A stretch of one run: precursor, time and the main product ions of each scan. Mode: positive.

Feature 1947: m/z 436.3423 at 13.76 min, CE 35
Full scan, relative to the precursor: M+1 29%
391.1058:100 390.3246:19

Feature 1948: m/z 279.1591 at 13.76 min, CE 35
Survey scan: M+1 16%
205.0044:100 237.9084:59 148.9855:29 260.8688:17 201.0970:16 167.1221:8 255.9189:5 250.9944:3

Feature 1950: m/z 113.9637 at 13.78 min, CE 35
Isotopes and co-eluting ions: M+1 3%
73.0855:100 96.0868:40 70.0394:21 86.0539:19 104.8675:18 97.0372:13 98.9626:6 82.0977:4 54.9510:4 78.9440:4

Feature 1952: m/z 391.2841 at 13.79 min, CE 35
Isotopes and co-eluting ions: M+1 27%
149.0110:100 279.0254:34 166.9927:20 259.8142:6 344.9362:5 150.0868:4 345.7224:4 327.8609:4 278.2763:4 349.7705:3

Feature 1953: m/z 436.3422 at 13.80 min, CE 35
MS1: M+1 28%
391.0152:100 390.4008:18 418.1175:5

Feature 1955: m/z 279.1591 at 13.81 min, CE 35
204.9829:100 237.9388:85 149.1062:38 260.9508:24 201.0968:13 167.0972:13 204.2301:4 263.9757:3

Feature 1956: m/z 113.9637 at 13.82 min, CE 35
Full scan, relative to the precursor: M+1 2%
73.0273:100 72.0720:23 86.0312:21 96.1125:16 70.0136:8 82.0329:8 57.9693:4 57.0333:4 97.0280:4 98.9986:4

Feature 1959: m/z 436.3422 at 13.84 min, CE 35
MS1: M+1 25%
391.0472:100 390.2276:5

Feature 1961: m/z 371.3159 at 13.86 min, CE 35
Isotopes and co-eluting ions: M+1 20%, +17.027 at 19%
259.0699:100 147.0510:73 129.0584:59 241.0121:40 355.1999:24 329.8909:16 111.0605:16 240.1590:13 352.6915:11 324.8415:6 347.7325:5 326.0432:5 365.0054:4 361.9291:4 310.7782:3

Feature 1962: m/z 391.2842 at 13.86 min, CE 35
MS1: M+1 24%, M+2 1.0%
149.0021:100 150.0873:54 280.0579:33 278.9764:22 167.1455:19 374.0679:14 347.0049:9 260.7897:5 383.2610:5 375.2343:4 345.8528:4 351.0873:4 247.0238:4 370.4109:4 352.0180:4 368.8068:3

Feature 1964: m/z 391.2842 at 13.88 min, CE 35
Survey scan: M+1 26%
149.0644:100 278.9463:35 167.0197:19 260.7716:11 260.1612:8 327.9987:5 150.0907:4 344.7745:3

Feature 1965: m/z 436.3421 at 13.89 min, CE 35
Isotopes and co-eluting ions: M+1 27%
391.1814:100 418.0634:3

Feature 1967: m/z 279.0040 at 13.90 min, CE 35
204.9071:100 237.9522:58 149.1079:32 261.0147:20 201.0990:15 167.0893:11 233.0696:7 255.7437:5 243.2825:4

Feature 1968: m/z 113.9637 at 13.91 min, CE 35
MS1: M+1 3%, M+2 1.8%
73.0960:100 104.9498:64 95.9592:45 99.0254:37 96.8822:23 70.0419:16 59.0459:16 86.0721:13 83.9289:9 102.9967:4 82.0316:3

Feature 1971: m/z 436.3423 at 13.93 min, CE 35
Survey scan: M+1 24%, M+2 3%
390.9296:100

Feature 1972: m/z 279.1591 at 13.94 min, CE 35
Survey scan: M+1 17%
205.0159:100 237.8434:53 149.1320:31 201.1821:19 260.9915:19 167.0340:18 255.7523:6

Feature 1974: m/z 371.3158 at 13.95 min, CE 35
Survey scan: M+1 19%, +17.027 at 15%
258.9420:100 129.0750:41 147.0988:30 240.8613:26 355.0649:10 329.9528:10 110.9888:9 352.8710:6 347.9471:5 301.9953:3 334.8265:3

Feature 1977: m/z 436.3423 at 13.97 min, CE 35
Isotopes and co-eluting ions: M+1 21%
391.1584:100

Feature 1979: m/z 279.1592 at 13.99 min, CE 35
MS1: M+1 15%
204.9568:100 237.8310:53 149.0889:30 201.0669:14 260.7246:14 167.0144:9 255.7323:4 233.1341:4 263.0224:3

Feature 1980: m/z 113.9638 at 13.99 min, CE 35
93.0054:100 73.0518:91 97.0053:15 86.0246:14 82.0566:13 83.1187:13 104.8714:11 74.0266:4 71.0469:4

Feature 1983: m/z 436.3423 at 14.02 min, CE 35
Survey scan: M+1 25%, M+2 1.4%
390.9353:100

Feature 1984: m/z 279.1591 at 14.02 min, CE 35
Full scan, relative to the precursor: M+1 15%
205.0062:100 237.9605:44 149.0729:29 201.2215:13 260.9094:12 167.0724:11 204.1848:8 264.0097:4 243.2484:4 233.0136:3

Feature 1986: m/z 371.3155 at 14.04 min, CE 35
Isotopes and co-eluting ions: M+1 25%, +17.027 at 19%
259.1992:100 147.0585:78 129.0195:53 241.0726:38 355.1636:22 111.0672:18 330.0668:17 352.9312:15 329.0953:6 334.8086:6 325.0354:4

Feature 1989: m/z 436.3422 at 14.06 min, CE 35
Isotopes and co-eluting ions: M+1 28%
391.0296:100 390.3782:16

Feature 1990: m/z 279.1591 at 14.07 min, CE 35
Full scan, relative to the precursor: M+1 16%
204.9963:100 237.9512:69 149.0628:23 166.9793:15 201.2112:11 261.2778:7 270.2946:5

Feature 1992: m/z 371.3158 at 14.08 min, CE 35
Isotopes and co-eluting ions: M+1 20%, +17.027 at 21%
259.0799:100 146.9706:66 128.9759:41 355.1086:16 111.0404:15 329.9636:8 352.8771:8 241.1773:8 324.9893:8 338.3580:4 239.2019:3 354.4221:3 309.1195:3

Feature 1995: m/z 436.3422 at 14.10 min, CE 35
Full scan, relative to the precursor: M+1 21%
391.1631:100 390.3602:21

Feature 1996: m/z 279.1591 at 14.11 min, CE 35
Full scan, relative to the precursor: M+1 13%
204.9681:100 237.7677:59 149.0851:31 260.9545:22 166.9807:17 201.1590:13 250.8988:3

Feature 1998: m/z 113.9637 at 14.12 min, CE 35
73.0904:100 86.0412:21 72.0698:8 105.1429:5 95.1313:4

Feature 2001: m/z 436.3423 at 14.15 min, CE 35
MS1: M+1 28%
391.0168:100 390.3749:11 417.9738:5 394.9134:3

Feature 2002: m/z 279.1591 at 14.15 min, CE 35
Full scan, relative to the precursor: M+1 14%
204.8701:100 237.9059:54 149.1404:28 260.9824:17 167.0792:14 201.1195:11 260.3087:4

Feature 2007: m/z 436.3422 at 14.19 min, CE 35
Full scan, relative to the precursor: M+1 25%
390.9379:100

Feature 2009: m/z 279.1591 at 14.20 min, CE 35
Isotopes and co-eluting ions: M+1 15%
204.8139:100 237.8900:58 149.0482:27 260.9411:20 201.1549:18 167.0774:13 250.9767:5 264.0621:3

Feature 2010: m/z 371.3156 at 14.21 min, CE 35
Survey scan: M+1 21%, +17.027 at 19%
259.0674:100 129.0502:41 146.9072:33 240.9451:25 355.0064:17 330.0030:11 111.0751:9 240.2471:8 353.0641:7 356.1250:4 311.2019:4 354.1061:4 324.9836:3

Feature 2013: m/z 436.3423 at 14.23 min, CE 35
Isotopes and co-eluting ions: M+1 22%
391.1125:100 390.2967:8

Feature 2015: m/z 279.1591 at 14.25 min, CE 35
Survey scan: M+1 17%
204.8815:100 237.8403:48 149.0314:37 261.2264:17 201.0968:13 167.0625:10 255.7434:4 202.2432:3 233.0724:3

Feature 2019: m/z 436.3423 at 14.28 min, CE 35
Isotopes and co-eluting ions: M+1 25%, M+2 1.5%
391.0355:100 390.1635:6

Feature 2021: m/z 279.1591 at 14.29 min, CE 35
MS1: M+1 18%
204.9110:100 237.7725:60 149.1303:29 260.9414:24 167.0517:13 201.1557:11 204.2075:10 264.1724:5 233.1041:3

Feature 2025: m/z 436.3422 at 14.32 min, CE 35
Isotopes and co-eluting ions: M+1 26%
391.0186:100

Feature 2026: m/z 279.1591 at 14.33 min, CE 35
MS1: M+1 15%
205.1034:100 237.9178:90 149.0590:46 260.9186:26 201.1461:19 166.9958:18 251.2279:10 255.8396:7 264.0587:6 269.9706:5

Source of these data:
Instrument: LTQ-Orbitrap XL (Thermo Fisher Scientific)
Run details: a blank or control run
Study: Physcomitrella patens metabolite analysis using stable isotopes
